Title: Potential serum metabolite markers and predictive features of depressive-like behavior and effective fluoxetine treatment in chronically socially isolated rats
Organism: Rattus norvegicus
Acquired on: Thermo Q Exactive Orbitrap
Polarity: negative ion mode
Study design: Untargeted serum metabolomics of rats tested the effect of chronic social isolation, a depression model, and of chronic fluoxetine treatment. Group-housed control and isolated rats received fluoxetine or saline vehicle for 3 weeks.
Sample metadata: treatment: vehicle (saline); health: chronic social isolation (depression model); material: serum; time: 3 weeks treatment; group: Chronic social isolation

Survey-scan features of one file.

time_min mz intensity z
24.77 89.0480 5.1e4 -
24.82 61.9883 4.6e5 -
24.82 89.0037 4.4e4 -
24.82 282.9574 7.8e3 -
24.82 100.9545 7.0e3 -
24.88 120.9025 7.3e4 -
24.88 145.9428 3.4e4 -
24.88 143.9635 8.0e3 -
24.88 185.0828 7.8e3 -
24.93 189.9323 1.0e5 -
24.93 101.9529 1.1e4 -
24.93 233.9580 9.3e3 -
24.93 187.9531 8.9e3 -
24.93 177.9243 6.8e3 -
25.04 178.8440 7.8e3 -
25.04 103.9531 6.6e3 -
25.04 334.8634 6.5e3 -
25.10 164.8370 2.1e5 -
25.15 116.9084 2.3e5 -
25.15 118.9054 2.1e5 -
25.15 89.0160 3.9e4 -
25.15 145.9428 3.5e4 -
25.15 87.0207 8.9e3 -
25.21 123.9032 9.2e3 -
25.26 129.0570 2.6e5 -
25.32 221.0126 1.4e4 -
25.32 386.8409 1.1e4 -
25.32 180.9245 1.0e4 -
25.32 135.0213 6.6e3 -
25.37 165.0565 8.1e3 -
25.37 150.9925 7.0e3 -
25.43 77.0155 1.3e4 -
25.43 121.0722 1.0e4 -
25.48 118.0604 7.5e3 -
25.54 75.0090 2.9e5 -
25.54 243.9130 7.0e3 -
25.60 129.0571 2.4e5 -
25.71 224.9091 7.5e3 -
25.76 66.0097 6.0e4 -
25.76 89.0474 5.3e4 -
25.87 89.0337 3.5e4 -
25.98 89.0481 4.0e4 -
25.98 162.8328 7.6e3 -
25.98 205.9397 7.6e3 -
25.98 153.9010 6.9e3 -
26.04 210.8678 1.6e4 -
26.04 212.8647 7.0e3 -
26.09 183.8490 5.7e4 -
26.09 73.9707 5.6e4 -
26.09 185.8460 3.2e4 -
26.09 72.9932 2.6e4 -
26.09 136.0527 7.0e3 -
26.15 86.0002 2.2e5 -
26.15 91.0293 1.9e5 -
26.15 101.0254 1.1e5 -
26.15 137.0256 4.5e4 -
26.26 187.8431 8.2e3 -
26.31 77.0157 1.2e4 -
26.37 66.0097 6.3e4 -
26.37 224.9997 2.3e4 -
26.37 134.0373 6.5e3 -
26.37 85.0298 6.4e3 -
26.42 86.0001 2.0e5 -
26.42 89.0158 4.0e4 -
26.48 89.0030 5.1e4 -
26.54 75.0089 2.6e5 -
26.54 72.9931 2.2e4 -
26.59 118.9054 1.4e5 -
26.59 235.9538 1.3e4 -
26.59 269.0253 1.2e4 -
26.59 157.0879 8.0e3 -
26.59 129.0400 7.9e3 -
26.65 86.0002 2.1e5 -
26.65 89.0023 5.2e4 -
26.65 89.0346 2.7e4 -
26.65 208.9352 1.0e4 -
26.65 191.1085 7.1e3 -
26.70 66.0097 6.9e4 -
26.70 129.0207 2.0e4 -
26.70 112.9911 8.7e3 -
26.70 282.9576 7.3e3 -
26.76 129.0570 2.1e5 -
26.76 116.9299 9.3e4 -
26.76 72.9932 2.1e4 -
26.76 172.9586 1.2e4 -
26.76 77.0156 9.2e3 -
26.76 152.0363 7.2e3 -
26.76 130.8762 6.5e3 -
26.81 61.9882 5.3e5 -
26.81 126.9374 2.8e5 -
26.81 146.9842 5.2e4 -
26.81 145.0518 3.3e4 -
26.87 89.0481 4.1e4 -
26.87 89.0432 9.7e3 -
26.87 190.9503 6.5e3 -
26.93 116.9085 1.2e5 -
26.93 89.0029 4.8e4 -
26.93 337.0127 8.5e3 -
26.93 162.8460 8.2e3 -
26.93 146.0258 8.0e3 -
26.98 86.0002 2.0e5 -
27.04 91.0293 1.6e5 -
27.04 162.8328 1.2e4 -
27.09 89.0160 3.0e4 -
27.09 171.9479 1.3e4 -
27.09 172.0988 6.5e3 -
27.20 89.0279 1.7e5 -
27.20 89.0347 2.7e4 -
27.20 162.8472 1.4e4 -
27.26 137.0256 4.4e4 -
27.26 148.9811 2.0e4 -
27.26 160.8500 1.1e4 -
27.26 215.8808 7.1e3 -
27.31 86.0002 2.3e5 -
27.31 75.0090 2.2e5 -
27.31 118.9054 1.4e5 -
27.31 66.0097 7.5e4 -
27.37 141.8691 3.5e5 1
27.37 116.9084 1.3e5 -
27.37 157.8842 1.7e4 -
27.37 139.9042 9.7e3 -
27.37 286.7696 6.8e3 -
27.42 159.8796 2.7e5 -
27.42 161.8767 1.6e5 -
27.42 158.8477 1.2e5 -
27.42 145.8633 2.9e4 -
27.42 139.8740 2.4e4 -
27.42 163.8738 2.3e4 -
27.42 186.8983 2.2e4 -
27.42 207.8373 1.7e4 -
27.42 162.8331 1.6e4 -
27.42 162.8344 1.3e4 -
27.42 317.8301 9.5e3 -
27.42 163.0159 6.5e3 -
27.48 132.8692 2.6e5 -
27.48 83.0255 9.3e4 -
27.48 71.0139 5.2e4 -
27.48 188.8954 8.9e3 -
27.54 145.0517 3.4e4 -
27.54 214.9710 7.7e3 -
27.54 288.7663 6.8e3 -
27.59 295.8195 7.0e3 -
27.59 187.8726 6.9e3 -
27.65 141.8691 3.1e5 -
27.70 185.8664 7.7e4 -
27.70 89.0474 4.3e4 -
27.70 188.8623 3.2e4 -
27.70 183.8988 1.8e4 -
27.70 205.8402 1.7e4 -
27.70 185.8965 1.4e4 -
27.70 187.8717 6.7e3 -
27.81 75.0089 2.0e5 -
27.81 89.0462 2.1e4 -
27.81 315.8330 1.1e4 -
27.81 160.8366 1.0e4 -
27.81 217.8505 6.8e3 -
27.87 66.0097 8.5e4 -
27.87 124.8924 2.3e4 -
27.93 77.0157 8.3e3 -
28.04 66.0097 9.2e4 1
28.04 138.0320 4.0e4 -
28.04 162.8471 1.1e4 -
28.04 160.8514 8.8e3 -
28.09 257.8193 3.7e5 -
28.09 132.8691 2.3e5 -
28.09 221.8428 3.6e4 -
28.09 165.9069 1.9e4 -
28.09 137.9063 1.7e4 -
28.15 89.0481 2.6e4 -
28.15 212.8851 1.4e4 -
28.15 186.8649 1.2e4 -
28.21 214.8806 1.9e5 -
28.21 122.8955 7.7e4 -
28.21 216.8770 5.6e4 -
28.21 89.0342 2.2e4 -
28.21 168.8878 2.0e4 -
28.21 241.8991 1.9e4 -
28.21 103.9212 9.5e3 -
28.21 170.8850 8.8e3 -
28.21 160.8801 7.4e3 -
28.21 136.9110 6.6e3 -
28.26 261.8130 1.7e4 -
28.32 89.0019 2.4e4 -
28.32 260.8159 1.2e4 -
28.32 167.9044 6.5e3 -
28.37 119.9483 1.2e5 -
28.37 83.0255 8.5e4 -
28.37 89.0148 2.1e4 -
28.37 186.9153 1.8e4 -
28.37 321.7382 7.5e3 -
28.43 255.8223 3.9e5 -
28.43 132.8691 2.4e5 -
28.43 66.0097 9.5e4 -
28.43 178.8813 8.3e4 -
28.43 219.8458 6.3e4 -
28.43 125.8744 4.4e4 -
28.43 180.8797 3.9e4 -
28.43 163.9092 3.5e4 -
28.43 138.0320 3.1e4 -
28.43 127.8715 3.1e4 -
